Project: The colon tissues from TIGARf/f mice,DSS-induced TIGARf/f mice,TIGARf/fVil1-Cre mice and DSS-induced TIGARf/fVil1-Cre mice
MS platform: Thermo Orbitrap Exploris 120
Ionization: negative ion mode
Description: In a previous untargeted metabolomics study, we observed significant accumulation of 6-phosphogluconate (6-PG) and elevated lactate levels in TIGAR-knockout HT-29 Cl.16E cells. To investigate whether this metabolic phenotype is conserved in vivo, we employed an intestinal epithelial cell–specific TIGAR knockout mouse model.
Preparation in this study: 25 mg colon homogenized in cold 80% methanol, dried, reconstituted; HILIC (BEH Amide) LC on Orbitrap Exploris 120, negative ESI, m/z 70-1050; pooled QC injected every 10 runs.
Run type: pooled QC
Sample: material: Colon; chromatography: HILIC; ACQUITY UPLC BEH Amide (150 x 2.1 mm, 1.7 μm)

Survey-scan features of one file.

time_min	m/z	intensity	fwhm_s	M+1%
4.18	85.0043	1.2e6	2	-
4.18	407.2798	4.7e5	3	25
4.19	120.0316	3.8e5	8	-
4.20	116.9286	2.7e5	12	-
4.20	89.0244	2.6e5	27	-
4.21	119.9470	4.8e5	7	-
4.21	114.0309	2.4e5	2	-
4.21	213.0172	2.1e5	5	-
4.21	242.0144	1.8e5	2	-
4.21	99.0088	2.2e5	24	-
4.21	97.0044	2.2e5	2	-
4.21	214.9955	1.5e5	3	-
4.21	87.0087	7.7e5	16	-
4.24	123.9021	2.9e5	3	-
4.24	496.3044	1.5e5	2	24
4.25	186.1135	2.0e5	2	-
4.25	122.9758	5.0e5	4	-
4.26	85.0043	1.2e6	5	-
4.28	245.9868	3.5e5	3	-
4.28	89.0244	7.0e5	3	3
4.28	407.2799	4.2e5	2	28
4.28	120.0316	3.7e5	3	-
4.29	119.9470	4.2e5	1	-
4.30	374.9917	3.4e5	36	-
4.30	121.9441	1.5e5	23	-
4.32	549.1039	6.7e5	2	33
4.32	274.0483	3.9e5	2	27
4.32	119.9470	4.1e5	3	-
4.33	85.0043	1.2e6	3	-
4.33	119.0170	2.2e5	10	-
4.34	122.9758	5.0e5	3	-
4.34	115.0401	2.4e5	3	-
4.35	199.0379	3.7e5	2	-
4.35	121.9441	1.6e5	7	-
4.35	223.0823	6.7e5	2	12
4.35	201.8478	6.0e5	35	-
4.35	163.0612	5.3e5	3	7
4.35	118.9926	2.2e5	14	-
4.35	178.0180	1.5e5	3	-
4.36	116.9286	2.8e5	4	-
4.36	166.0180	1.3e6	2	4
4.36	119.9470	4.4e5	4	-
4.38	117.0558	3.1e5	2	-
4.41	381.0087	2.1e5	35	-
4.42	119.9470	4.6e5	7	-
4.42	116.9285	2.6e5	1	-
4.42	106.0411	1.9e5	11	-
4.43	299.0062	5.1e5	36	-
4.43	123.9020	3.6e5	1	-
4.45	118.9926	2.2e5	3	-
4.45	124.9915	2.2e5	2	-
4.45	246.0885	2.8e5	2	-
4.46	121.9441	1.8e5	5	-
4.47	123.9021	4.8e5	3	-
4.47	223.7983	2.4e5	4	18
4.47	125.9002	1.9e5	42	-
4.47	221.8006	1.5e5	4	-
4.49	79.9572	2.2e5	1	-
4.49	119.0170	2.1e5	9	-
4.50	190.8592	1.1e6	3	-
4.50	144.8664	9.7e5	3	-
4.50	192.8563	7.5e5	3	-
4.50	146.8634	6.2e5	3	-
4.50	123.9021	3.6e5	2	-
4.50	249.9704	1.8e5	2	-
4.50	244.8970	1.7e5	3	-
4.51	259.8161	1.2e6	2	-
4.51	218.8764	1.1e6	1	-
4.51	263.8894	1.0e6	1	-
4.51	253.8267	2.7e5	2	-
4.51	223.8394	2.5e5	2	-
4.51	256.8219	2.5e5	2	-
4.51	247.8922	2.5e5	1	-
4.51	258.8190	2.5e5	2	-
4.51	118.9926	2.2e5	5	-
4.51	220.8453	2.1e5	1	-
4.51	217.8500	1.7e5	2	-
4.51	265.8864	1.7e5	1	-
4.51	177.9031	1.7e5	4	-
4.51	297.8691	1.5e5	2	-
4.51	155.8656	1.0e6	3	-
4.51	171.8308	5.4e5	2	-
4.51	220.8730	3.7e5	1	-
4.51	186.8641	2.2e5	2	-
4.51	157.8627	1.7e5	3	-
4.52	236.9797	1.2e6	3	-
4.52	135.8948	1.0e6	3	6
4.52	193.8542	8.9e5	1	-
4.52	143.8685	7.8e5	2	-
4.52	175.8284	6.0e5	16	-
4.52	92.9279	5.8e5	1	-
4.52	326.9938	5.2e5	2	-
4.52	145.8655	4.6e5	2	-
4.52	193.8156	3.6e5	2	-
4.52	147.8610	2.7e5	1	-
4.52	269.8539	2.5e5	1	-
4.52	268.8553	2.1e5	2	-
4.52	154.8687	1.9e5	3	-
4.52	267.8575	1.8e5	1	-
4.52	314.9763	1.7e5	1	-
4.52	156.8657	1.5e5	3	-
4.52	161.0092	6.6e5	3	-
4.52	299.9631	5.3e5	1	-
4.52	132.9002	5.0e5	3	-
4.52	171.8887	3.6e5	3	-
4.52	488.0915	3.2e5	2	-
4.52	178.8227	2.7e5	8	-
4.52	641.0905	2.1e5	186	-
4.52	272.9440	2.1e5	2	-
4.53	106.9809	8.9e5	3	-
4.53	159.8452	6.3e5	4	-
4.53	225.9263	5.2e5	3	-
4.53	79.9573	4.5e5	3	-
4.53	186.9246	4.4e5	2	-
4.53	268.8009	4.0e5	2	-
4.53	160.9355	2.9e5	2	-
4.53	245.9250	2.8e5	2	-
4.53	260.7869	2.5e5	1	-
4.53	270.7980	2.2e5	2	-
4.53	236.9669	2.1e5	1	-
4.53	153.0017	2.0e5	3	-
4.53	194.9556	2.0e5	9	-
4.53	173.8856	2.0e5	4	-
4.53	141.9804	1.9e5	1	-
4.53	206.9746	1.7e5	2	-
4.53	208.8454	1.7e5	2	-
4.53	150.8867	1.6e5	2	-
4.53	284.7749	1.6e5	1	-
4.53	200.8061	5.8e5	3	-
4.53	180.8597	4.5e5	6	-
4.53	262.7840	3.6e5	2	-
4.53	151.0261	3.3e5	2	-
4.53	178.8590	3.2e5	5	-
4.53	177.8600	3.0e5	5	-
4.53	202.8032	2.7e5	3	-
4.53	266.8038	2.4e5	2	-
4.53	264.7809	2.3e5	2	-
4.53	247.9220	2.3e5	1	-
4.53	80.9652	2.3e5	3	-
4.53	210.8422	1.8e5	2	-
4.53	179.8606	1.5e5	6	-
4.53	203.0818	1.4e5	3	-
4.54	178.8431	1.5e5	2	-
4.54	148.8638	5.5e5	5	-
4.54	194.9059	5.2e5	3	-
4.54	116.9285	3.4e5	7	-
4.54	198.9076	2.1e5	3	-
4.55	112.9225	6.6e5	1	-
4.55	281.0142	1.7e5	4	-
4.55	128.8922	9.5e5	5	11
4.55	312.9083	4.5e5	4	25
4.55	330.9189	3.3e5	4	27
4.55	208.9347	2.1e5	4	-
4.55	182.8616	2.0e5	5	-
4.56	276.9316	1.1e6	4	-
4.56	132.8864	3.8e5	5	-
4.56	258.9210	3.1e5	4	-
4.56	275.9352	2.5e5	4	-
4.56	277.9313	2.0e5	4	-
4.56	276.9778	1.7e5	4	-
4.56	241.0014	1.5e5	4	-
4.56	180.0336	6.6e5	2	-
4.56	232.9246	1.8e5	4	-
4.56	838.0054	1.5e5	3	-
4.57	129.0193	4.2e5	4	-
4.57	137.9867	6.8e5	3	-
4.57	120.0316	3.9e5	23	-
4.57	197.9579	3.3e5	3	-
4.57	216.9648	2.7e5	3	-
4.57	199.9540	1.8e5	3	23
4.58	138.8602	1.8e5	3	-
4.59	136.8631	1.1e6	3	-
4.59	213.0171	3.9e5	5	-
4.59	191.0197	2.3e5	5	-
4.59	154.9474	1.7e5	3	-
4.59	215.0143	1.5e5	5	-
4.59	159.8868	1.5e5	2	-
4.59	130.8893	8.8e5	5	-
4.59	116.9177	5.5e5	3	-
4.59	135.0316	5.3e5	2	-
4.59	129.0193	4.8e5	2	-
4.59	158.8467	2.5e5	6	-
4.59	227.0440	2.0e5	5	-
4.60	159.9055	8.4e5	2	-
4.60	300.0395	7.8e5	2	-
4.60	96.9221	3.6e5	2	-
4.60	116.9286	3.4e5	7	-
4.60	143.8922	2.7e5	4	-
4.60	194.0493	1.8e5	1	-
4.60	99.0087	1.7e5	2	-
4.60	191.0673	1.6e5	5	-
4.60	161.8422	7.6e5	6	-
4.60	192.9586	6.8e5	10	-
4.60	89.0244	4.8e5	14	-
4.60	268.8009	4.6e5	1	-
4.60	262.7839	4.0e5	1	-
4.60	202.8032	3.5e5	2	-
4.60	270.7979	3.3e5	1	-
4.60	264.7813	3.0e5	1	-
4.60	260.7870	2.5e5	1	-
4.60	210.8423	2.4e5	1	-
4.60	283.0683	2.4e5	1	-
4.60	266.8039	2.1e5	1	-
4.60	152.8836	1.5e5	1	-
4.61	186.9247	9.2e5	1	-
4.61	141.8949	8.1e5	5	-
4.61	193.8542	7.3e5	1	-
4.61	175.8284	6.2e5	6	-
4.61	171.8887	3.9e5	2	-
4.61	145.8655	3.8e5	1	-
4.61	173.8856	3.3e5	1	-
4.61	178.8227	3.0e5	5	-
4.61	157.8627	2.0e5	2	-
4.61	206.9746	2.0e5	1	-
4.61	214.9964	1.8e5	2	-
4.61	142.9986	1.4e5	3	-
4.61	155.8657	1.3e6	2	-
4.61	201.8020	1.1e6	2	-
4.61	171.8309	9.0e5	3	-
4.61	119.9470	6.1e5	2	-
4.61	143.8685	5.3e5	1	-
4.61	193.8155	4.0e5	2	-
4.61	203.0872	3.5e5	2	-
4.61	198.9077	3.4e5	2	-
4.61	147.8611	2.0e5	1	-
4.61	154.8687	1.8e5	2	-
4.62	218.8765	1.0e6	1	-
4.62	225.9266	7.7e5	2	-
4.62	220.8730	3.4e5	1	-
4.62	253.8266	2.9e5	2	-
4.62	223.8395	2.8e5	3	-
4.62	258.8189	2.8e5	2	-
4.62	263.8894	1.1e6	2	-
4.62	192.8563	7.6e5	4	-
4.62	118.9926	5.3e5	6	-
4.62	256.8221	2.6e5	2	-
4.62	265.8863	2.2e5	2	-
4.62	164.8358	2.1e5	4	-
4.62	247.8923	2.0e5	2	-
4.62	186.8641	1.9e5	3	-
4.62	297.8691	1.6e5	3	-
4.63	190.8592	1.1e6	4	-
4.63	144.8664	7.5e5	4	-
4.63	146.8635	5.8e5	4	-
4.63	217.8782	3.3e5	4	-
4.63	245.8789	2.1e5	3	-
4.63	125.9002	1.6e5	26	-
4.63	121.9441	1.9e5	7	-
4.64	173.8821	1.5e5	3	-
4.64	119.9470	5.6e5	5	-
4.64	171.8852	4.0e5	4	-
4.64	170.8240	1.5e5	5	-
4.65	201.8478	7.1e5	4	-
4.65	123.9021	3.3e5	6	-
4.65	244.8971	2.4e5	4	-
4.65	214.7831	2.4e5	5	-
4.65	216.7806	2.2e5	5	-
4.66	170.8429	1.7e5	5	-
4.67	93.0207	2.6e5	35	-
4.67	202.0262	1.8e5	24	-
4.68	524.2993	5.9e5	3	28
4.69	245.0125	4.0e5	2	-
4.69	243.1602	1.8e5	3	-
4.70	70.0298	2.0e5	1	-
4.70	152.0023	5.0e5	4	-
4.70	116.9725	2.7e5	14	-
4.70	227.0441	1.9e5	3	-
4.71	238.9482	2.2e5	2	-
4.71	99.0088	2.1e5	9	-
4.71	122.9758	2.0e5	3	-
4.71	177.0405	2.0e5	2	-
4.71	117.0191	1.5e5	3	-
4.71	72.9931	1.5e5	3	-
4.71	160.0074	1.2e6	2	-
4.71	189.0670	7.5e5	2	10
4.71	87.0088	6.0e5	5	-
4.71	222.1347	4.1e5	2	11
4.71	70.0298	4.1e5	2	-
4.71	129.0194	4.1e5	3	-
4.71	213.0172	4.0e5	3	5
4.71	89.0244	3.6e5	1	-
4.71	211.9292	3.5e5	3	-
4.71	188.0830	2.8e5	2	14
4.71	219.9775	2.8e5	23	-
4.71	191.0197	1.8e5	3	-
4.71	86.0247	1.7e5	3	-
4.72	244.9850	9.1e5	2	5
4.73	255.0259	2.8e5	2	10
4.73	184.0102	1.5e5	24	-
4.75	167.8371	4.8e5	6	-
4.75	163.8403	4.4e5	6	-
4.75	118.9926	4.1e5	4	-
4.75	155.8657	1.5e5	4	-
4.75	146.8635	1.4e5	6	-
4.75	169.8341	6.8e5	6	-
4.75	160.8420	2.8e5	6	-
4.75	374.9917	2.7e5	24	-
4.75	243.8994	2.4e5	3	-
4.75	144.8664	2.0e5	5	-
4.76	201.8478	6.2e5	12	-
4.76	165.8374	4.4e5	6	-
4.76	396.2176	2.5e5	58	-
4.76	190.8592	2.5e5	6	-
4.76	170.8429	1.7e5	11	-
4.76	192.8563	1.6e5	6	-
4.77	123.9021	3.3e5	3	-
4.77	170.8409	1.6e5	9	-
4.77	170.8234	1.5e5	6	-
4.79	119.9470	5.0e5	4	-
4.81	173.8313	1.2e6	12	-
4.81	178.8227	1.7e5	12	-
4.81	200.8503	1.4e5	12	-
4.81	216.7806	2.4e5	11	9
4.81	198.8534	1.7e5	12	-
4.82	175.8283	3.8e5	12	-
4.82	214.7831	2.5e5	12	-
4.82	119.9470	5.1e5	3	-
4.85	120.0316	3.8e5	5	-
4.85	123.9021	3.2e5	4	-
4.86	134.8947	1.2e6	1	-
4.86	243.8993	5.7e5	1	-
4.86	136.8917	4.3e5	1	-
4.86	153.8686	4.3e5	1	-
4.86	162.8391	4.0e5	1	-
4.86	155.8656	3.1e5	1	-
4.86	216.8804	2.4e5	1	-
4.86	245.8947	2.2e5	1	-
4.86	135.8948	1.5e5	1	-
4.86	112.9229	4.6e5	2	-
4.87	123.9021	3.0e5	1	-
4.87	203.0231	2.0e5	25	-
4.88	299.0061	6.3e5	24	-
4.88	217.9605	1.9e5	24	-
4.90	114.9205	1.8e5	12	-
4.90	158.9391	5.4e5	18	-
4.90	189.0670	3.7e5	7	9
4.90	87.0451	3.6e5	2	-
4.90	87.0087	3.3e5	8	-
4.90	116.9725	2.3e5	9	-
4.90	194.8777	1.6e5	16	-
4.90	305.0231	2.2e5	21	13
4.92	381.0086	2.5e5	22	-
4.92	463.0119	1.6e5	21	-
4.93	242.0783	9.1e5	2	9
4.94	120.0316	3.9e5	3	-
4.94	116.9286	3.5e5	8	-
4.96	238.9039	1.5e5	3	-
4.96	185.0431	9.8e5	2	-
4.96	188.0173	4.1e5	2	-
4.96	261.0293	3.3e5	2	11
4.96	229.0694	2.9e5	2	-
4.97	188.0829	2.1e5	9	-
4.98	143.9915	3.1e5	20	-
4.98	223.0201	2.2e5	21	-
4.99	243.0622	3.5e5	2	10
5.00	90.0277	1.2e6	1	-
5.00	188.9115	4.7e5	5	-
5.00	190.9099	2.0e5	5	-
5.00	172.9469	1.5e5	4	-
5.00	329.0165	2.5e5	6	-
5.00	127.9571	1.6e5	5	-
5.01	155.9520	4.5e5	4	-
5.01	115.0207	9.2e5	1	-
5.01	114.0242	2.1e5	1	-
5.01	210.9590	2.0e5	4	-
5.02	359.0266	2.7e5	4	-
5.02	225.9575	2.4e5	4	-
5.02	277.0242	1.2e6	3	10
5.02	71.0139	7.7e5	3	-
5.02	307.0347	7.0e5	2	-
5.02	217.0117	5.1e5	3	18
5.02	389.0373	4.1e5	3	15
5.02	99.9258	3.8e5	4	-
5.02	199.9783	3.6e5	4	-
5.02	313.0518	3.4e5	3	-
5.02	205.9632	2.3e5	5	-
5.02	291.0574	1.9e5	3	-
5.02	471.0405	1.7e5	3	-
5.03	87.0088	1.2e6	3	-
5.03	425.0649	2.0e5	2	-
5.03	148.9801	1.5e5	5	-
5.03	501.0511	1.5e5	3	-
5.03	146.9831	3.9e5	5	-
5.03	395.0546	2.3e5	3	-
5.04	91.0289	8.9e5	2	-
5.04	261.0468	2.1e5	3	-
5.04	174.9624	1.8e5	4	-
5.04	283.0412	1.5e5	3	-
5.04	171.0150	3.4e5	5	-
5.04	241.9735	3.0e5	4	-
5.05	202.0788	1.2e6	6	11
5.05	257.9836	2.9e5	5	-
5.05	203.0872	2.5e5	4	-
5.05	73.0295	4.8e5	4	-
5.05	204.9652	3.1e5	5	-
5.06	118.9926	4.0e5	11	-
5.07	114.9206	1.5e5	2	-
5.07	184.0615	4.4e5	6	-
5.07	110.0611	2.9e5	4	-
5.07	119.0350	2.7e5	9	-
